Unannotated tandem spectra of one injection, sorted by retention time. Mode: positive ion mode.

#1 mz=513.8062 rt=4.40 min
           peak_mz  RelativeIntensity
            89.061                 82
           133.086                 96
           144.077                 34
           177.112                100
           188.102                 33
           221.139                 33

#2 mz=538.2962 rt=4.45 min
           peak_mz  RelativeIntensity
            89.062                  6
           133.086                  5
           144.077                  3
           166.091                  5
           177.113                  5
           221.143                  3
           535.283                  7
           535.783                  4
           536.298                  3
           538.297                100

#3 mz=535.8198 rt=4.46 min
           peak_mz  RelativeIntensity
            89.061                 35
           133.085                 70
           144.077                100
           177.111                 62

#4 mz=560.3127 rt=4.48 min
           peak_mz  RelativeIntensity
            89.059                  7
           133.089                  7
           166.092                  4
           221.141                  4
           557.297                  4
           560.311                100

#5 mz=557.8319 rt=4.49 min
           peak_mz  RelativeIntensity
            89.060                 32
           133.087                100
           144.077                 22
           177.112                 38

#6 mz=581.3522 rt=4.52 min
           peak_mz  RelativeIntensity
           133.088                  8
           144.078                 10
           579.329                 13
           581.350                100

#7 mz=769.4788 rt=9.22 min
           peak_mz  RelativeIntensity
           184.074                100
           185.077                  4
           207.997                  6
           467.262                  4
           489.241                  7
           769.477                 32

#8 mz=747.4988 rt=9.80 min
           peak_mz  RelativeIntensity
           148.997                100
           163.151                  6
           184.073                 51
           263.238                  8
           308.296                  7
           339.291                  7
           467.256                 16
           468.254                  7
           561.489                 12
           575.504                 45
           576.505                 15
           599.511                 22
           600.505                 14
           601.518                  6
           603.535                 24
           605.551                 31
           606.567                  8
           621.484                 56
           622.490                 26
           623.494                  6
           745.477                  6
           747.492                 76

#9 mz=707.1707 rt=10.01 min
           peak_mz  RelativeIntensity
           149.000                 11
           223.066                  9
           299.062                  8
           300.066                  5
           355.072                 12
           356.068                 15
           357.070                 15
           358.072                  8
           360.035                  7
           361.028                  8
           371.100                  5
           372.095                  5
           561.492                 14
           583.464                  8
           707.171                100

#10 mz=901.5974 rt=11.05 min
           peak_mz  RelativeIntensity
           157.124                  5
           200.126                  5
           649.411                  5
           901.599                100

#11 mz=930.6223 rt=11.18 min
           peak_mz  RelativeIntensity
           200.125                  3
           475.281                  3
           533.321                  4
           591.378                  4
           601.525                  3
           649.411                  3
           707.453                  4
           823.541                  3
           877.724                  4
           928.130                  3
           928.629                  3
           930.618                100

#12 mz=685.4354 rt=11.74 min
           peak_mz  RelativeIntensity
           683.437                  1
           685.437                100

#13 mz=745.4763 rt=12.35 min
           peak_mz  RelativeIntensity
           149.000                 10
           170.981                  3
           301.213                  6
           302.219                  3
           325.213                  4
           326.220                  2
           443.253                  5
           465.235                  3
           467.260                  5
           468.259                  3
           489.236                  9
           575.511                  3
           599.495                  2
           621.497                  2
           623.510                  2
           745.475                100

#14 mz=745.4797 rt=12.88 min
           peak_mz  RelativeIntensity
           148.995                  5
           170.980                  6
           301.214                  8
           325.211                  6
           326.217                  2
           443.254                  4
           465.234                  6
           467.253                 11
           468.258                  1
           489.236                 10
           490.236                  3
           601.530                  2
           621.488                  2
           623.501                  2
           743.453                  1
           745.477                100

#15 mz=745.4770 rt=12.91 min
           peak_mz  RelativeIntensity
           148.998                  4
           170.980                  5
           301.213                 10
           302.225                  2
           325.214                  7
           443.251                  4
           465.244                  4
           467.256                  9
           468.270                  3
           489.236                  8
           490.236                  2
           601.519                  2
           621.488                  3
           623.503                  3
           745.479                100

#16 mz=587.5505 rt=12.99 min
           peak_mz  RelativeIntensity
           585.451                  1
           587.550                100

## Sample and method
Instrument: maXis
Study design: Untargeted LC-MS/MS metabolomics of a wide range of fruit, vegetable and other plant foods extracted with ethanol, as part of the Global FoodOmics project. Runs are single food items, with solvent blanks and standard mixes; no treatment comparison is intended.
Method: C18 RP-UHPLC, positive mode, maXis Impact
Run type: blank
Title: GFOP - Food - Plate20 fruit/veg
Repository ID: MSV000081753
